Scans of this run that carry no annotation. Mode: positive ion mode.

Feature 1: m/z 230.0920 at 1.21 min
MZ: 107.0422, 121.0891, 151.0381, 151.1487, 168.9609, 175.1196, 207.0259, 210.9776, 215.1211, 230.0882
norm. int.: 60, 55, 100, 53, 44, 50, 45, 39, 50, 39

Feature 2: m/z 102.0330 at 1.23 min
MZ: 79.0216, 79.0340, 85.0270, 88.0227, 89.0234, 97.0283
norm. int.: 38, 43, 31, 100, 34, 40

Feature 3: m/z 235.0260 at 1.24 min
MZ: 103.0528, 153.9501, 157.0813, 195.0976, 205.0175, 207.0276, 209.0674, 214.0348, 219.0542, 224.0465
norm. int.: 46, 36, 36, 36, 32, 100, 40, 33, 79, 35

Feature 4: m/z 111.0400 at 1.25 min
MZ: 79.0181, 87.0035, 91.0265, 96.0091, 100.0121, 100.0320, 100.9487, 109.0217
norm. int.: 71, 26, 88, 83, 76, 66, 88, 100

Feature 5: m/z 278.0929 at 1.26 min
MZ: 135.0851, 173.0475, 181.1182, 189.0420, 209.0693, 219.0530, 237.0640, 248.0643, 251.0784, 256.0142
norm. int.: 51, 43, 32, 37, 65, 35, 100, 38, 36, 43

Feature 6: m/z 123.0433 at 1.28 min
MZ: 79.0163, 88.0217, 89.8996, 91.0227, 97.0298, 100.0310, 102.0336, 105.9221, 111.0382, 123.0460
norm. int.: 41, 100, 41, 33, 44, 42, 39, 13, 39, 73

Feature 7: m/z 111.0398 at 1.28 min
MZ: 88.0208, 96.0114, 97.0287, 99.0126, 100.0300
norm. int.: 73, 100, 83, 51, 81

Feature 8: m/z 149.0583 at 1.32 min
MZ: 96.0306, 104.0096, 105.0369, 114.0445, 115.0220, 126.0522, 128.0555, 131.9998, 134.9418, 149.0600
norm. int.: 51, 64, 100, 55, 36, 50, 36, 30, 55, 40

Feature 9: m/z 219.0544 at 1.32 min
MZ: 110.9732, 148.9545, 154.0732, 165.1019, 171.0370, 173.0448, 189.0530, 191.0619, 207.0515, 207.1059
norm. int.: 34, 30, 47, 34, 49, 24, 28, 100, 34, 26

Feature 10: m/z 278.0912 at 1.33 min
MZ: 115.0093, 130.0836, 146.0860, 171.0344, 174.0767, 219.0612, 237.0605, 253.0361, 257.1159, 260.1692
norm. int.: 39, 44, 43, 39, 58, 100, 85, 39, 45, 37

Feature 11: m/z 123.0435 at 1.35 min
MZ: 79.0186, 83.0624, 88.0208, 95.0532, 101.0866, 102.0342, 105.0319, 111.0381, 123.0428
norm. int.: 68, 30, 70, 58, 31, 34, 55, 48, 100

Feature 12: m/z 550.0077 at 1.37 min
MZ: 260.9425, 285.0291, 351.9767, 417.9881, 426.1358, 449.2414, 526.9845, 528.5108, 531.6094, 536.9857
norm. int.: 43, 31, 31, 32, 30, 35, 100, 44, 47, 37

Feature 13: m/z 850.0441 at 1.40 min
MZ: 229.9197, 232.9531, 247.9327, 693.7376, 700.7822, 720.0211, 743.0170, 807.8439, 807.9974, 850.0477
norm. int.: 33, 30, 36, 31, 33, 30, 44, 30, 100, 48

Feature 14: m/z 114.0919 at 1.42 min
MZ: 113.0245, 114.0902
norm. int.: 37, 100

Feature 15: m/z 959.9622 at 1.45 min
MZ: 291.1091, 504.8251, 504.8966, 566.9254, 603.9681, 714.9304, 796.3919, 910.1404, 957.9960, 959.9572
norm. int.: 33, 22, 30, 30, 34, 23, 31, 37, 23, 100

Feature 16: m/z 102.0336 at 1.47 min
MZ: 79.0160, 84.9619, 88.0241, 89.0252, 97.0289
norm. int.: 33, 33, 100, 31, 40

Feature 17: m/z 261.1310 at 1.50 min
MZ: 97.1012, 123.1188, 125.0254, 174.9881, 185.1184, 190.1260, 210.9833, 215.9587, 230.1308, 261.1314
norm. int.: 22, 24, 16, 16, 19, 16, 17, 18, 22, 100

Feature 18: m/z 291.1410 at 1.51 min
MZ: 107.0690, 123.0434, 157.0794, 161.0664, 162.0661, 179.0720, 209.9942, 279.0965, 288.9529, 291.1431
norm. int.: 19, 16, 19, 15, 14, 15, 18, 10, 10, 100

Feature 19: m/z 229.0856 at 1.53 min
MZ: 105.0328, 105.1258, 134.0153, 145.9277, 151.0423, 159.1413, 163.9412, 177.9831, 181.9473, 186.9578
norm. int.: 100, 57, 56, 59, 62, 57, 96, 58, 53, 73

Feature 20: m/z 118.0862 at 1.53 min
MZ: 100.9968, 118.0868
norm. int.: 26, 100

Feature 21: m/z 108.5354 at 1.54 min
MZ: 86.9999, 90.9508, 96.0073, 99.0187
norm. int.: 100, 51, 61, 52

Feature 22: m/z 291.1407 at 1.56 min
MZ: 107.0711, 157.0812, 158.0921, 161.0608, 162.0609, 163.0648, 179.0674, 185.1158, 233.1476, 291.1397
norm. int.: 23, 31, 21, 45, 25, 21, 37, 19, 17, 100

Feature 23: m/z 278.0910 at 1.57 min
MZ: 105.0707, 111.1221, 133.0159, 157.0440, 191.0565, 219.0902, 220.0683, 231.9864, 236.1318, 237.0645
norm. int.: 70, 86, 100, 86, 84, 75, 84, 65, 86, 70

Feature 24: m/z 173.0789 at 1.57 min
MZ: 101.0247, 109.1007, 123.9254, 127.9431, 129.9228, 130.9627, 131.9999, 155.1045, 173.0752
norm. int.: 23, 29, 31, 33, 14, 24, 22, 23, 100

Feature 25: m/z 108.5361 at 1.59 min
MZ: 98.5116, 101.7994
norm. int.: 100, 12

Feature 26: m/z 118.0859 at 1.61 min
MZ: 106.0204, 118.0854
norm. int.: 24, 100

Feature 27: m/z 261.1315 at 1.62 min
MZ: 97.9867, 182.9959, 190.1206, 219.9679, 227.1670, 235.0576, 243.2287, 252.0915, 261.1326
norm. int.: 31, 39, 32, 34, 31, 45, 34, 46, 100

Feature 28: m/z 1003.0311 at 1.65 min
MZ: 608.6581, 615.1345, 653.7516, 709.6836, 720.0589, 794.4302, 876.8300, 943.9850, 944.9752, 973.7443
norm. int.: 29, 34, 36, 31, 26, 37, 27, 100, 48, 30

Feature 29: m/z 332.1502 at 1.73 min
MZ: 93.0922, 149.0583, 150.0639, 197.1187, 261.1191, 265.2634, 277.0508, 293.9380, 296.8525, 316.0710
norm. int.: 36, 100, 30, 27, 33, 28, 30, 38, 27, 33

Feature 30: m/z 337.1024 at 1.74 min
MZ: 154.0661, 169.1935, 173.0500, 185.9958, 288.9593, 310.0143, 335.1692, 335.2114, 335.2733, 337.1048
norm. int.: 39, 53, 46, 30, 37, 36, 96, 28, 30, 100

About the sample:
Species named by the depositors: Homo sapiens
Acquired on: maXis
Method: UPLC-Q-TOF maXis positive mode
Material: personal beauty product
Project: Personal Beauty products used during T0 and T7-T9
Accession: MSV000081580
